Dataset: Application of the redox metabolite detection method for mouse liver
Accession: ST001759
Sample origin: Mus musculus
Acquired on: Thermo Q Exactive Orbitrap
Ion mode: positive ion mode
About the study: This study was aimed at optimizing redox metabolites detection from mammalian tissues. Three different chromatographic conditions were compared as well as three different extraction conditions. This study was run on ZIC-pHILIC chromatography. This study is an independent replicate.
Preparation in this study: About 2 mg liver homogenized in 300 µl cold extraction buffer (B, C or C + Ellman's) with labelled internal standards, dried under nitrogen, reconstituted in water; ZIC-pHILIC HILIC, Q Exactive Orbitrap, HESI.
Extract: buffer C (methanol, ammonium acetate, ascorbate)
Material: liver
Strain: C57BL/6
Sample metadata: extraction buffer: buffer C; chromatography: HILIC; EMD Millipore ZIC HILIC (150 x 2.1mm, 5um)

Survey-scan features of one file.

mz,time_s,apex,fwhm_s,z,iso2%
471.105,557,4.2e4,15,-,-
172.097,557,4.2e4,12,-,-
116.034,557,3.7e4,9,-,-
319.150,558,2.1e5,13,-,-
524.058,558,1.5e5,12,-,-
174.992,558,5.8e4,12,-,-
758.220,558,4.5e4,16,-,-
428.036,560,2.4e5,13,-,-
252.997,560,1.3e5,497,-,-
177.123,560,1.3e5,16,-,-
147.089,560,1.0e5,22,-,-
936.126,560,9.7e4,6,-,-
151.048,560,8.4e4,13,-,-
417.040,560,8.1e4,22,-,-
152.032,560,7.9e4,6,-,-
939.924,560,6.1e4,13,-,-
237.108,560,5.1e4,12,-,-
336.311,560,4.5e4,9,-,-
811.111,561,1.7e5,7,-,-
169.986,561,1.7e5,12,-,-
420.107,561,1.3e5,12,-,-
304.300,561,9.1e4,80,-,-
420.015,561,8.2e4,9,-,-
696.141,561,6.7e4,10,-,-
550.219,561,6.3e4,10,-,-
153.091,561,6.2e4,27,-,-
87.055,561,6.1e4,15,-,-
685.203,561,5.3e4,7,-,-
262.141,561,5.2e4,10,-,-
235.129,563,2.5e5,12,-,-
146.980,563,1.8e5,210,-,-
160.108,563,7.2e4,13,-,-
424.363,563,5.1e4,30,-,-
166.098,563,3.6e4,9,-,-
272.171,564,1.2e5,15,-,-
822.560,564,7.6e4,10,-,-
244.165,564,4.8e4,28,-,-
253.180,564,3.9e4,9,-,-
142.086,564,3.0e4,12,-,-
477.070,566,1.4e5,9,-,-
545.461,566,1.2e5,117,-,-
191.066,566,8.8e4,10,-,-
433.106,566,8.0e4,7,-,-
471.052,566,7.9e4,6,-,-
289.078,566,7.5e4,15,-,-
246.181,566,6.4e4,10,-,-
348.089,566,6.2e4,13,-,-
173.092,566,5.8e4,19,-,-
280.162,566,5.2e4,28,-,-
143.118,566,3.9e4,12,-,-
290.087,567,1.7e5,13,-,-
114.066,567,1.3e5,6,-,-
784.152,567,6.9e4,6,-,-
822.685,567,6.8e4,18,-,-
740.188,567,6.1e4,7,-,-
310.056,567,5.8e4,18,-,-
177.055,567,5.0e4,13,-,-
655.154,567,4.1e4,12,-,-
251.047,567,4.0e4,16,-,-
165.114,567,3.8e4,13,-,-
346.037,569,1.6e5,15,-,-
116.016,569,1.0e5,19,-,-
134.081,569,7.1e4,19,-,-
196.073,569,5.6e4,13,-,-
206.067,569,4.2e4,12,-,-
142.134,569,2.8e4,12,-,-
142.032,570,1.5e5,18,-,-
119.085,570,1.5e5,6,-,-
386.068,570,1.3e5,15,-,-
364.010,570,8.2e4,15,-,-
147.092,570,7.9e4,28,-,-
204.134,570,7.9e4,22,-,-
360.141,570,6.9e4,10,-,-
374.063,570,6.1e4,34,-,-
345.127,570,4.9e4,16,-,-
170.129,570,4.1e4,28,-,-
112.076,570,3.9e4,9,-,-
128.071,570,3.7e4,18,-,-
291.064,572,2.1e5,15,-,-
519.179,572,2.0e5,16,1,-
380.112,572,1.8e5,15,-,-
175.108,572,1.8e5,16,-,-
595.159,572,1.5e5,12,-,-
77.022,572,1.4e5,18,-,-
323.145,572,1.1e5,18,-,-
617.140,572,9.0e4,12,-,-
333.072,572,5.9e4,16,-,-
215.158,572,5.2e4,43,-,-
708.487,572,5.2e4,25,-,-
164.067,572,5.1e4,28,-,-
209.154,572,4.9e4,74,-,-
158.081,572,4.3e4,12,-,-
96.081,572,4.0e4,9,-,-
70.794,572,3.7e4,9,-,-
342.139,573,2.6e5,7,-,-
482.107,573,2.5e5,13,-,-
248.149,573,2.1e5,16,-,-
276.119,573,2.0e5,12,-,-
232.154,573,1.8e5,15,-,-
288.119,573,1.8e5,18,-,-
76.020,573,1.5e5,16,-,-
214.091,573,1.4e5,55,-,-
290.080,573,1.4e5,16,-,-
198.089,573,1.3e5,12,-,-
888.816,573,9.7e4,12,-,-
347.155,573,9.1e4,12,-,-
270.064,573,8.2e4,21,-,-
146.081,573,8.0e4,22,-,-
476.394,573,7.7e4,79,-,-
131.082,573,6.9e4,21,-,-
157.061,573,6.1e4,16,-,-
131.118,573,6.1e4,27,-,-
111.055,573,5.9e4,10,-,-
312.167,573,5.8e4,27,-,-
236.095,573,5.7e4,10,-,-
230.140,573,4.7e4,21,-,-
124.039,573,4.7e4,30,-,-
252.123,573,3.3e4,9,-,-
653.121,575,2.6e5,15,1,-
384.115,575,1.6e5,12,-,-
681.120,575,1.2e5,10,-,-
219.098,575,9.5e4,37,-,-
532.385,575,8.9e4,66,-,-
294.122,575,5.7e4,51,-,-
153.113,575,5.7e4,48,-,-
272.035,575,5.2e4,12,-,-
70.794,575,3.9e4,6,-,-
232.170,575,3.8e4,10,-,-
472.339,575,3.7e4,31,-,-
366.144,576,1.2e5,12,-,-
475.127,576,8.1e4,10,-,-
501.141,576,7.7e4,7,-,-
403.305,576,6.9e4,25,-,-
387.064,576,6.4e4,12,-,-
664.463,576,6.2e4,46,-,-
322.295,576,5.8e4,46,-,-
570.457,576,4.2e4,21,-,-
227.114,578,1.2e5,12,-,-
347.101,578,7.7e4,15,-,-
122.096,578,7.5e4,40,-,-
226.180,578,6.1e4,96,-,-
234.185,578,5.9e4,39,-,-
415.211,578,5.7e4,59,-,-
113.000,578,5.6e4,10,-,-
157.134,578,4.7e4,13,-,-
173.165,578,3.8e4,13,-,-
138.055,579,2.4e5,6,-,-
111.092,579,2.4e5,58,-,-
448.363,579,2.1e5,90,-,-
221.111,579,1.8e5,30,-,-
158.118,579,1.4e5,16,-,-
252.108,579,1.3e5,19,-,-
332.145,579,1.2e5,10,-,-
184.181,579,1.2e5,70,-,-
266.123,579,1.1e5,13,-,-
493.091,579,9.7e4,10,-,-
613.158,579,8.4e4,13,-,-
523.146,579,8.1e4,9,-,-
101.060,579,7.2e4,22,-,-
170.093,579,7.1e4,33,-,-
458.030,579,6.5e4,9,-,-
130.045,579,6.3e4,12,-,-
175.071,579,6.3e4,13,-,-
280.092,579,6.2e4,24,-,-
126.103,579,6.0e4,31,-,-
294.227,579,5.7e4,48,-,-
194.175,579,5.6e4,43,-,-
165.114,579,5.1e4,9,-,-
526.431,579,5.1e4,46,-,-
435.300,579,5.0e4,90,-,-
87.092,579,4.9e4,52,-,-
220.082,579,4.7e4,21,-,-
611.184,579,4.0e4,22,-,-
139.075,579,3.8e4,24,-,-
148.054,581,1.4e5,10,-,-
228.196,581,1.2e5,187,-,-
116.107,581,1.1e5,27,-,-
464.048,581,1.1e5,7,-,-
234.077,581,1.0e5,12,-,-
148.066,581,1.0e5,10,-,-
156.964,581,8.8e4,9,-,-
278.123,581,7.1e4,13,-,-
190.977,581,6.3e4,9,-,-
117.139,581,6.0e4,40,-,-
154.045,581,5.8e4,15,-,-
141.051,581,5.8e4,28,-,-
85.028,581,5.3e4,19,-,-
204.042,581,5.3e4,10,-,-
338.181,581,5.2e4,12,-,-
169.134,581,5.1e4,36,-,-
471.105,581,4.8e4,13,-,-
143.154,581,4.8e4,30,-,-
210.196,581,4.8e4,30,-,-
888.982,581,4.8e4,15,-,-
122.071,581,3.5e4,8,-,-
192.024,582,2.5e5,10,-,-
154.074,582,1.9e5,10,-,-
227.034,582,9.9e4,9,-,-
562.094,582,9.9e4,10,-,-
149.058,582,9.7e4,10,-,-
374.037,582,9.2e4,10,-,-
161.129,582,9.1e4,10,-,-
448.291,582,7.6e4,95,-,-
237.196,582,6.8e4,86,-,-
545.129,582,6.8e4,8,-,-
567.110,582,5.5e4,9,-,-
265.180,582,5.4e4,27,-,-
131.034,582,4.9e4,9,-,-
253.180,582,4.5e4,9,-,-
88.112,582,4.2e4,10,-,-
364.121,584,2.2e5,10,-,-
205.053,584,1.9e5,10,-,-
172.072,584,1.0e5,22,-,-
145.050,584,9.0e4,13,-,-
370.052,584,6.9e4,9,-,-
148.052,584,4.8e4,8,-,-
433.167,584,3.8e4,6,-,-
436.342,585,1.7e5,119,-,-
491.157,585,1.5e5,10,-,-
340.028,585,1.4e5,12,-,-
260.027,585,9.1e4,8,-,-
130.061,585,7.3e4,18,-,-
141.139,585,6.7e4,66,-,-
401.239,585,6.4e4,12,-,-
125.107,585,6.3e4,67,-,-
287.222,585,3.9e4,10,-,-
237.169,585,3.9e4,12,-,-
405.145,587,1.1e5,9,-,-
421.111,587,1.1e5,10,-,-
198.085,587,9.3e4,12,-,-
246.156,587,8.5e4,15,-,-
264.108,587,8.3e4,12,-,-
246.097,587,8.1e4,15,-,-
335.115,587,7.5e4,7,-,-
449.367,587,6.2e4,89,-,-
256.263,587,5.8e4,40,-,-
465.377,587,5.4e4,82,-,-
155.118,587,5.0e4,61,-,-
250.093,588,2.4e5,16,-,-
222.029,588,1.9e5,13,-,-
427.106,588,1.5e5,9,-,-
389.121,588,1.2e5,9,-,-
228.037,588,8.3e4,6,-,-
156.042,588,5.9e4,10,-,-
284.032,588,5.9e4,10,-,-
158.045,588,5.0e4,9,-,-
332.999,588,4.9e4,21,-,-
776.056,588,4.1e4,6,-,-
242.063,588,4.1e4,10,-,-
226.159,588,4.0e4,32,-,-
184.138,590,2.3e5,9,-,-
184.059,590,2.1e5,12,-,-
407.269,590,1.9e5,97,1,-
400.051,590,1.9e5,7,-,-
198.053,590,1.7e5,13,-,-
531.137,590,1.6e5,10,-,-
88.039,590,1.2e5,18,-,-
395.161,590,1.0e5,10,-,-
202.071,590,9.9e4,13,-,-
394.034,590,7.0e4,9,-,-
351.041,590,6.0e4,12,-,-
250.111,590,5.4e4,16,-,-
512.416,590,4.0e4,9,-,-
113.107,591,2.2e5,136,-,-
364.073,591,1.5e5,10,-,-
743.145,591,1.5e5,10,-,-
572.064,591,1.1e5,7,-,-
765.125,591,7.5e4,9,-,-
176.055,591,6.5e4,15,-,-
437.345,591,5.8e4,24,-,-
179.064,591,5.7e4,34,-,-
182.165,591,5.5e4,51,-,-
421.322,591,5.5e4,16,-,-
281.057,591,5.3e4,7,-,-
758.220,591,5.0e4,9,-,-
75.094,591,4.8e4,16,-,-
460.269,591,4.8e4,22,-,-
186.185,591,4.5e4,20,-,-
173.165,591,3.9e4,12,-,-
448.350,591,3.7e4,12,-,-
416.054,593,1.2e5,13,-,-
263.049,593,1.2e5,16,-,-
358.116,593,1.1e5,15,-,-
496.340,593,9.9e4,27,-,-
270.097,593,8.8e4,13,-,-
754.073,593,8.2e4,10,-,-
566.048,593,6.8e4,7,-,-
468.389,593,5.5e4,36,-,-
177.054,593,5.2e4,15,-,-
236.017,593,5.1e4,11,-,-
151.112,593,5.0e4,28,-,-
417.040,593,4.9e4,75,-,-
327.253,593,4.4e4,21,-,-
350.326,593,4.4e4,83,-,-
380.337,593,4.4e4,9,-,-
347.156,593,4.1e4,10,-,-
758.569,594,2.5e5,6,1,-
782.568,594,1.3e5,6,-,-
116.034,594,9.1e4,15,-,-
760.583,594,9.1e4,43,-,-
224.084,594,6.5e4,58,-,-
436.074,594,4.9e4,9,-,-
74.060,594,4.9e4,6,-,-
305.268,594,4.2e4,17,-,-
122.060,594,4.1e4,9,-,-
115.087,594,3.9e4,9,-,-
183.801,594,3.6e4,9,-,-
184.141,596,2.0e5,10,-,-
97.991,596,1.8e5,593,-,-
184.008,596,1.7e5,16,3,-
251.994,596,1.2e5,15,-,-
86.096,596,1.1e5,21,-,-
113.071,596,8.2e4,16,-,-
107.070,596,7.6e4,46,-,-
167.154,596,6.6e4,70,-,-
426.983,596,6.1e4,7,-,-
252.123,596,5.9e4,16,-,-
358.980,596,4.7e4,55,-,-
123.117,596,4.5e4,24,-,-
139.112,596,3.9e4,9,-,-
190.047,597,2.4e5,12,-,-
306.058,597,2.3e5,9,-,-
302.063,597,2.3e5,15,-,-
561.013,597,1.9e5,11,-,-
356.087,597,1.8e5,13,-,-
517.429,597,1.7e5,119,-,-
184.088,597,1.6e5,16,-,-
425.022,597,1.5e5,8,-,-
155.010,597,1.4e5,18,-,-
375.002,597,1.1e5,11,-,-
554.995,597,1.1e5,11,-,-
611.102,597,9.3e4,13,-,-
405.001,597,9.1e4,9,-,-
258.984,597,7.2e4,10,-,-
324.045,597,6.7e4,13,-,-
174.992,597,6.7e4,53,-,-
573.491,597,6.3e4,41,-,-
293.021,597,5.1e4,13,-,-
139.055,597,4.6e4,7,-,-
622.033,599,2.2e5,10,-,-
119.086,599,1.3e5,29,-,-
382.981,599,1.0e5,13,-,-
353.020,599,9.9e4,10,-,-
199.017,599,9.3e4,15,-,-
210.977,599,6.7e4,10,-,-
321.093,599,5.8e4,16,-,-
582.994,599,5.2e4,9,-,-
316.115,599,4.8e4,7,-,-
253.008,600,2.0e5,14,-,-
284.053,600,1.6e5,17,-,-
272.980,600,1.4e5,17,-,-
176.962,600,9.5e4,13,-,-
600.050,600,8.6e4,9,-,-
296.056,600,6.7e4,11,-,-
468.016,600,6.4e4,19,-,-
153.091,600,4.3e4,13,-,-
251.070,600,4.2e4,12,-,-
241.155,600,4.2e4,42,-,-
450.005,600,3.9e4,7,-,-
508.109,600,3.7e4,10,-,-
325.113,600,3.5e4,11,-,-
160.133,602,2.4e5,8,-,-
194.085,602,2.4e5,53,-,-
232.154,602,2.2e5,8,-,-
248.149,602,2.2e5,8,-,-
216.985,602,2.0e5,24,-,-
218.139,602,1.9e5,11,-,-
613.158,602,1.8e5,8,-,-
288.075,602,1.8e5,10,-,-
360.150,602,1.7e5,35,-,-
261.144,602,1.7e5,8,-,-
284.197,602,1.7e5,90,-,-
120.066,602,1.6e5,23,-,-
158.118,602,1.6e5,10,-,-
189.087,602,1.6e5,10,-,-
441.163,602,1.5e5,7,-,-
572.489,602,1.4e5,95,-,-
304.175,602,1.3e5,10,-,-
336.140,602,1.3e5,15,-,-
491.033,602,1.0e5,17,-,-
166.086,602,1.0e5,12,-,-
269.088,602,9.6e4,10,-,-
275.053,602,8.9e4,13,-,-
143.082,602,8.7e4,8,-,-
292.102,602,8.6e4,12,-,-
141.066,602,7.4e4,9,-,-
238.092,602,6.3e4,9,-,-
855.065,602,6.0e4,11,-,-
482.198,602,6.0e4,12,-,-
146.081,602,6.0e4,12,-,-
240.096,602,5.5e4,33,-,-
145.061,602,5.1e4,14,-,-
426.099,602,4.6e4,11,-,-
143.154,602,4.4e4,9,-,-
157.134,602,4.3e4,76,-,-
262.165,602,3.7e4,10,-,-
174.040,602,3.5e4,15,-,-
335.064,604,1.2e5,15,-,-
752.072,604,1.2e5,12,-,-
339.070,604,1.1e5,14,-,-
